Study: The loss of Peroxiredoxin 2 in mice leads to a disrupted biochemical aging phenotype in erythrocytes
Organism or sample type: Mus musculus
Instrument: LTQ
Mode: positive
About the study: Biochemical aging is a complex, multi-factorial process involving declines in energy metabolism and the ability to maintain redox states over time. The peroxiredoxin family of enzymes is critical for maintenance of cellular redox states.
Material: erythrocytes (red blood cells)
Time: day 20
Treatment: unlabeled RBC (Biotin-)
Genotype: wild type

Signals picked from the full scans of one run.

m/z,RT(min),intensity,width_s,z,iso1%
200.3,0.69,2.5e4,4,-,-
337.2,0.69,1.9e4,3,-,-
354.2,0.69,1.2e4,4,-,-
417.3,0.69,1.1e4,3,-,-
187.1,0.70,8.0e4,3,-,-
373.8,0.70,7.7e4,3,-,-
248.2,0.70,4.2e4,2,-,-
447.1,0.70,1.2e4,4,-,-
114.2,0.70,4.7e4,2,-,-
121.2,0.70,4.5e4,3,-,-
113.1,0.70,2.0e4,7,-,-
412.3,0.70,1.1e4,2,-,-
278.1,0.71,2.8e4,3,-,-
159.1,0.72,4.0e4,4,-,-
345.9,0.72,2.4e4,2,1,35
138.1,0.74,4.5e4,2,-,-
454.9,0.74,3.7e4,2,1,23
323.2,0.74,3.0e4,3,-,-
374.2,0.74,5.3e4,3,-,-
272.1,0.74,3.8e4,2,1,25
379.3,0.74,1.9e4,3,1,20
310.0,0.75,4.7e4,5,1,16
162.1,0.76,6.6e4,2,-,-
510.1,0.76,1.4e4,3,1,31
244.1,0.77,3.8e4,2,-,-
509.8,0.77,1.6e4,3,1,27
370.4,0.77,1.5e4,10,-,-
369.3,0.78,3.1e4,8,-,-
344.8,0.78,1.7e4,2,-,-
190.1,0.78,1.1e4,4,-,-
263.2,0.78,1.1e4,4,-,-
268.1,0.79,3.5e4,3,-,-
184.1,0.79,3.3e4,2,-,-
252.1,0.79,2.9e4,3,-,-
144.1,0.79,2.6e4,2,-,-
686.1,0.79,1.3e4,2,1,29
346.0,0.81,2.1e4,6,1,16
246.1,0.83,5.2e4,6,1,23
346.1,0.83,1.5e4,6,1,23
335.1,0.84,5.9e4,2,-,-
430.9,0.84,3.5e4,3,1,16
175.1,0.84,2.4e4,4,-,-
291.9,0.84,3.3e4,3,-,-
269.1,0.84,3.0e4,3,1,25
308.9,0.84,2.6e4,3,-,-
314.1,0.85,1.4e4,4,-,-
293.1,0.85,1.2e4,6,-,-
330.0,0.85,1.1e4,6,-,-
198.1,0.87,4.3e4,3,-,-
578.0,0.89,1.6e4,2,1,25
279.0,0.90,3.4e4,14,-,-
336.1,0.90,1.1e4,6,-,-
245.1,0.90,1.5e4,3,-,-
294.1,0.90,1.1e4,3,-,-
248.1,0.92,2.8e4,2,-,-
249.1,0.93,2.9e4,2,1,20
276.1,0.93,1.2e4,3,-,-
235.1,0.93,1.1e4,9,-,-
394.4,0.94,7.5e4,15,-,-
274.1,0.96,1.3e4,2,-,-
487.2,0.96,1.2e4,2,1,33
277.1,0.96,1.6e4,3,-,-
194.1,0.96,1.2e4,9,-,-
231.1,0.97,2.6e4,2,-,-
216.2,0.98,1.1e4,6,-,-
162.1,0.99,5.9e4,2,-,-
219.1,1.00,7.8e4,2,1,15
224.1,1.00,1.9e4,3,-,-
218.1,1.00,1.4e4,5,-,-
240.1,1.00,1.1e4,3,-,-
133.1,1.01,4.3e4,3,-,-
484.3,1.01,2.7e4,4,1,38
234.0,1.01,2.3e4,10,-,-
411.1,1.01,1.6e4,9,-,-
186.1,1.02,3.9e4,15,-,-
178.0,1.02,1.7e4,15,-,-
244.1,1.02,1.1e4,3,-,-
130.1,1.03,8.1e4,2,-,-
526.9,1.04,1.8e4,9,1,28
428.0,1.04,2.1e4,10,-,-
409.3,1.05,1.2e4,2,-,-
196.0,1.06,2.1e4,13,-,-
487.2,1.06,1.1e4,2,1,21
535.2,1.08,1.7e4,2,1,31
357.0,1.08,1.5e4,3,-,-
385.7,1.08,1.1e4,5,1,29
230.0,1.09,3.5e4,2,-,-
564.8,1.09,2.9e4,2,-,-
275.9,1.09,2.1e4,2,-,-
256.2,1.09,1.8e4,2,-,-
320.1,1.09,1.4e4,2,-,-
563.9,1.10,4.8e4,2,-,-
192.1,1.10,2.9e4,2,-,-
226.1,1.10,2.7e4,3,-,-
208.0,1.10,1.9e4,2,-,-
253.1,1.10,1.2e4,3,-,-
279.8,1.10,4.2e4,3,1,22
694.7,1.10,2.3e4,2,1,26
337.0,1.10,1.4e4,4,-,-
283.1,1.10,1.3e4,2,-,-
370.4,1.10,1.2e4,6,-,-
271.1,1.10,1.1e4,4,-,-
252.1,1.10,1.1e4,3,-,-
247.0,1.11,3.5e4,1,-,-
235.9,1.11,1.1e4,4,-,-
221.9,1.12,3.2e4,3,-,-
108.2,1.12,2.0e4,2,-,-
367.3,1.13,2.7e4,2,-,-
365.0,1.13,2.6e4,2,-,-
411.6,1.13,2.0e4,5,-,-
372.1,1.13,1.7e4,3,1,39
341.0,1.13,1.3e4,5,-,-
403.7,1.13,1.2e4,2,-,-
570.8,1.13,1.1e4,3,-,-
546.8,1.13,8.4e4,3,1,50
287.0,1.13,1.6e4,2,-,-
301.2,1.13,1.3e4,2,-,-
175.1,1.14,3.3e4,2,-,-
212.2,1.14,2.4e4,3,-,-
213.0,1.14,2.2e4,4,-,-
191.1,1.14,1.7e4,5,-,-
744.0,1.14,1.0e4,2,-,-
229.2,1.15,5.7e4,2,-,-
392.1,1.16,2.2e4,2,1,40
251.2,1.16,4.9e4,1,-,-
113.2,1.16,2.5e4,3,-,-
701.9,1.16,1.2e4,3,-,-
656.0,1.17,2.4e4,1,1,20
443.7,1.18,8.1e4,1,1,18
289.0,1.18,2.4e4,4,-,-
259.0,1.18,2.2e4,2,-,-
354.1,1.18,1.6e4,2,-,-
290.1,1.18,1.5e4,4,-,-
218.1,1.18,1.5e4,8,-,-
219.1,1.18,1.2e4,13,-,-
443.2,1.18,2.1e4,4,-,-
330.0,1.18,1.6e4,5,-,-
216.1,1.20,1.1e4,10,-,-
223.9,1.21,2.9e4,7,-,-
744.0,1.21,1.5e4,3,1,43
428.1,1.21,2.2e4,5,-,-
215.1,1.21,2.0e4,10,-,-
179.1,1.22,1.9e4,11,-,-
273.1,1.22,1.9e4,5,-,-
411.1,1.22,1.2e4,4,-,-
526.9,1.22,1.2e4,6,-,-
272.3,1.22,1.1e4,6,-,-
214.1,1.23,1.7e4,10,-,-
349.0,1.23,6.3e4,3,1,14
332.7,1.24,7.9e4,2,1,5
193.1,1.24,1.6e4,9,-,-
686.0,1.24,1.3e4,1,1,27
412.2,1.24,1.1e4,4,-,-
383.2,1.25,7.3e4,2,1,25
248.2,1.25,5.3e4,2,1,24
323.4,1.25,1.2e4,7,-,-
247.1,1.26,1.8e4,4,-,-
212.1,1.26,1.5e4,9,-,-
382.1,1.26,1.1e4,3,-,-
231.1,1.27,1.2e4,10,-,-
121.1,1.27,3.2e4,3,-,-
344.1,1.27,2.6e4,2,1,32
160.1,1.27,1.4e4,10,-,-
205.1,1.28,3.8e4,10,-,-
366.1,1.28,1.4e4,2,-,-
340.2,1.28,1.2e4,2,-,-
276.1,1.29,5.2e4,2,1,17
410.2,1.29,1.2e4,6,-,-
165.1,1.30,1.9e4,10,-,-
360.2,1.30,6.7e4,3,1,21
145.1,1.30,3.9e4,4,-,-
470.1,1.30,3.1e4,2,1,20
235.0,1.30,2.6e4,3,-,-
278.3,1.30,2.1e4,4,-,-
239.1,1.30,1.2e4,10,-,-
122.3,1.30,1.1e4,5,-,-
394.5,1.31,4.8e4,4,-,-
148.1,1.31,3.4e4,7,-,-
164.0,1.31,2.9e4,9,-,-
173.1,1.31,2.6e4,12,-,-
336.1,1.31,1.8e4,2,-,-
259.0,1.31,1.7e4,3,-,-
556.2,1.31,1.6e4,2,1,18
236.0,1.31,1.1e4,3,-,-
241.1,1.32,4.0e4,6,-,-
248.2,1.32,3.6e4,2,-,-
279.0,1.32,3.1e4,10,-,-
213.0,1.32,1.9e4,10,-,-
161.1,1.32,1.7e4,10,-,-
274.1,1.32,1.7e4,3,-,-
698.1,1.32,1.5e4,3,-,-
424.1,1.32,1.5e4,4,-,-
144.2,1.32,1.2e4,11,-,-
242.2,1.32,1.2e4,6,-,-
166.1,1.32,3.4e4,12,-,-
162.1,1.32,1.9e4,7,-,-
385.1,1.33,1.5e4,2,-,-
198.1,1.34,7.6e4,2,-,-
276.2,1.34,5.6e4,2,-,-
262.2,1.34,2.0e4,2,-,-
335.3,1.34,1.2e4,2,-,-
704.7,1.34,8.0e4,2,-,-
292.1,1.34,5.3e4,2,1,23
370.2,1.34,4.5e4,3,-,-
355.1,1.34,4.2e4,1,1,37
579.7,1.34,4.0e4,3,-,-
401.2,1.34,3.4e4,2,1,32
245.9,1.34,3.3e4,2,-,-
318.1,1.34,2.8e4,2,1,34
580.6,1.34,2.7e4,2,-,-
366.0,1.34,2.6e4,1,-,-
338.3,1.34,2.4e4,1,-,-
400.1,1.34,2.2e4,3,-,-
382.0,1.34,2.2e4,3,-,-
343.3,1.34,2.1e4,2,-,-
404.4,1.34,1.7e4,3,-,-
327.1,1.34,1.6e4,2,-,-
315.2,1.34,1.3e4,2,-,-
264.2,1.34,1.1e4,3,-,-
414.7,1.34,1.1e4,4,-,-
310.3,1.35,4.1e4,2,-,-
336.9,1.35,2.5e4,2,-,-
640.4,1.35,2.4e4,2,1,17
409.1,1.35,2.3e4,2,-,-
666.0,1.35,1.4e4,3,-,-
667.0,1.35,1.3e4,2,-,-
386.2,1.35,1.3e4,3,-,-
364.9,1.35,1.1e4,2,-,-
544.2,1.36,5.1e4,3,-,-
320.1,1.36,3.6e4,2,1,10
314.1,1.36,1.7e4,2,-,-
392.0,1.36,1.2e4,2,-,-
635.3,1.36,1.2e4,2,1,24
359.4,1.36,6.0e4,2,-,-
419.1,1.36,1.5e4,3,-,-
174.1,1.37,2.4e4,9,-,-
344.2,1.38,1.2e4,2,-,-
380.1,1.38,2.7e4,2,-,-
233.2,1.38,1.3e4,9,-,-
388.2,1.39,4.6e4,2,-,-
262.2,1.39,4.0e4,2,-,-
164.0,1.40,3.7e4,9,-,-
411.9,1.40,1.4e4,6,-,-
417.3,1.40,1.1e4,5,-,-
238.1,1.41,3.9e4,2,-,-
226.1,1.41,1.9e4,3,-,-
232.1,1.41,1.6e4,5,-,-
99.5,1.41,1.1e4,3,-,-
328.2,1.41,2.2e4,4,-,-
329.2,1.41,1.2e4,3,-,-
205.1,1.43,3.2e4,9,-,-
366.2,1.43,2.4e4,2,1,22
130.2,1.43,1.7e4,9,-,-
211.0,1.43,1.4e4,8,-,-
322.1,1.43,7.3e4,2,-,-
365.1,1.45,1.8e4,4,-,-
268.1,1.45,1.5e4,3,-,-
411.1,1.46,2.3e4,7,-,-
409.1,1.46,1.2e4,3,-,-
193.1,1.47,1.4e4,7,-,-
259.2,1.47,1.1e4,20,-,-
121.1,1.48,4.4e4,7,-,-
177.1,1.48,1.6e4,4,-,-
336.2,1.48,1.1e4,2,-,-
366.2,1.49,1.5e4,3,-,-
285.2,1.50,2.2e4,3,-,-
283.0,1.50,1.5e4,4,-,-
446.8,1.50,1.3e4,2,-,-
315.2,1.50,1.2e4,3,-,-
248.1,1.50,1.1e4,3,-,-
249.2,1.50,1.1e4,2,-,-
157.1,1.51,4.4e4,2,-,-
208.0,1.51,2.8e4,4,-,-
322.0,1.51,2.2e4,2,-,-
292.2,1.51,1.7e4,2,-,-
412.9,1.51,1.7e4,3,-,-
399.3,1.51,1.4e4,3,-,-
327.2,1.51,1.3e4,2,-,-
299.1,1.51,1.3e4,4,-,-
284.1,1.51,1.2e4,4,-,-
385.3,1.51,1.1e4,3,-,-
402.9,1.52,7.4e4,3,-,-
528.3,1.52,5.4e4,3,-,-
265.9,1.52,3.1e4,2,-,-
194.1,1.52,3.0e4,13,-,-
368.0,1.52,2.0e4,2,-,-
236.0,1.52,1.8e4,2,-,-
402.1,1.52,1.7e4,3,-,-
275.1,1.52,1.3e4,3,-,-
303.7,1.52,1.1e4,3,-,-
402.6,1.52,5.3e4,2,-,-
351.0,1.52,1.2e4,3,-,-
262.2,1.53,5.1e4,2,1,20
113.2,1.53,1.1e4,43,-,-
411.6,1.54,2.4e4,10,-,-
380.2,1.54,1.6e4,4,-,-
394.4,1.55,6.0e4,4,-,-
410.1,1.56,1.4e4,4,-,-
189.1,1.58,1.5e4,42,-,-
233.1,1.59,1.4e4,3,-,-
122.2,1.59,1.1e4,7,-,-
278.3,1.60,1.5e4,7,-,-
226.1,1.61,2.1e4,2,-,-
162.1,1.62,1.9e4,20,-,-
205.1,1.63,3.8e4,20,-,-
323.2,1.64,6.3e4,2,-,-
645.1,1.64,1.7e4,2,1,31
187.1,1.64,5.0e4,2,-,-
165.0,1.65,2.6e4,20,-,-
203.0,1.65,2.0e4,20,-,-
337.1,1.65,1.3e4,3,-,-
352.1,1.66,2.3e4,3,1,20
411.3,1.66,2.7e4,5,-,-
101.2,1.67,2.5e4,7,-,-
202.0,1.67,2.4e4,30,-,-
206.1,1.68,1.8e4,21,-,-
144.2,1.68,1.4e4,19,-,-
222.0,1.68,1.3e4,29,-,-
142.2,1.68,1.1e4,18,-,-
422.2,1.68,1.1e4,3,-,-
410.9,1.69,2.5e4,2,-,-
190.1,1.69,1.5e4,20,-,-
164.0,1.69,3.7e4,20,-,-
134.2,1.69,2.9e4,14,-,-
394.4,1.70,6.8e4,5,-,-
117.1,1.70,2.2e4,8,-,-
231.0,1.72,1.3e4,20,-,-
228.1,1.72,1.1e4,18,-,-
392.1,1.72,1.1e4,2,-,-
240.1,1.72,3.1e4,2,-,-
121.1,1.73,5.7e4,20,-,-
422.2,1.73,1.5e4,2,-,-
198.0,1.74,5.0e4,20,-,-
411.6,1.74,3.2e4,7,-,-
259.9,1.74,1.1e4,20,-,-
118.1,1.75,1.8e4,20,-,-
128.2,1.75,1.6e4,51,-,-
160.1,1.75,1.6e4,20,-,-
267.2,1.75,1.2e4,3,-,-
410.9,1.75,2.2e4,6,-,-
410.6,1.78,1.9e4,5,-,-
330.0,1.78,1.5e4,19,-,-
191.1,1.79,2.1e4,2,-,-
201.0,1.80,2.6e4,15,-,-
105.1,1.82,2.1e4,20,-,-
185.1,1.83,6.3e4,4,-,-
232.2,1.84,4.7e4,2,-,-
302.2,1.84,3.4e4,2,1,31
280.1,1.85,2.4e4,3,-,-
243.2,1.85,2.2e4,2,-,-
531.2,1.85,1.5e4,2,1,18
342.3,1.85,1.2e4,3,-,-
234.0,1.85,7.2e4,4,-,-
746.2,1.85,2.1e4,3,-,-
322.1,1.85,2.0e4,2,-,-
410.1,1.85,1.9e4,8,-,-
305.1,1.85,1.9e4,2,1,31
308.0,1.85,1.8e4,3,-,-
319.0,1.85,1.6e4,2,-,-
287.1,1.85,1.1e4,3,-,-
368.2,1.86,1.9e4,2,-,-
446.2,1.86,1.2e4,2,-,-
354.2,1.87,1.4e4,3,-,-
805.5,1.87,1.1e4,10,1,50
390.0,1.87,1.1e4,4,-,-
367.2,1.87,1.4e4,2,-,-
178.1,1.90,2.5e4,21,-,-
118.2,1.90,1.6e4,22,-,-
100.1,1.90,7.0e4,3,-,-
121.1,1.90,6.0e4,21,-,-
380.2,1.90,3.6e4,2,1,16
225.1,1.90,2.3e4,3,-,-
233.3,1.93,1.6e4,29,-,-
208.1,1.94,2.0e4,11,-,-
410.0,1.94,1.8e4,3,-,-
160.1,1.94,1.7e4,20,-,-
134.2,1.95,2.0e4,21,-,-
313.0,1.95,1.4e4,17,-,-
436.1,1.95,6.9e4,2,1,22
217.1,1.95,5.2e4,13,-,-
411.1,1.95,3.0e4,5,-,-
411.8,1.97,2.1e4,15,-,-
245.1,1.97,1.5e4,4,-,-
240.1,1.98,2.0e4,2,-,-
410.4,1.98,1.4e4,3,-,-
231.1,1.98,8.3e4,2,-,-
209.1,1.98,3.2e4,6,-,-
531.2,1.98,1.7e4,2,1,29
246.1,1.98,1.4e4,7,-,-
329.2,1.98,1.1e4,10,-,-
115.1,2.02,3.4e4,3,-,-
419.2,2.02,1.2e4,6,1,38
316.2,2.03,2.4e4,2,1,28
276.2,2.03,1.8e4,2,-,-
354.1,2.03,1.1e4,2,-,-
409.2,2.03,2.1e4,3,-,-
242.1,2.04,2.5e4,2,-,-
445.1,2.05,2.3e4,2,1,29
255.1,2.06,1.2e4,22,-,-
308.2,2.07,1.1e4,4,-,-
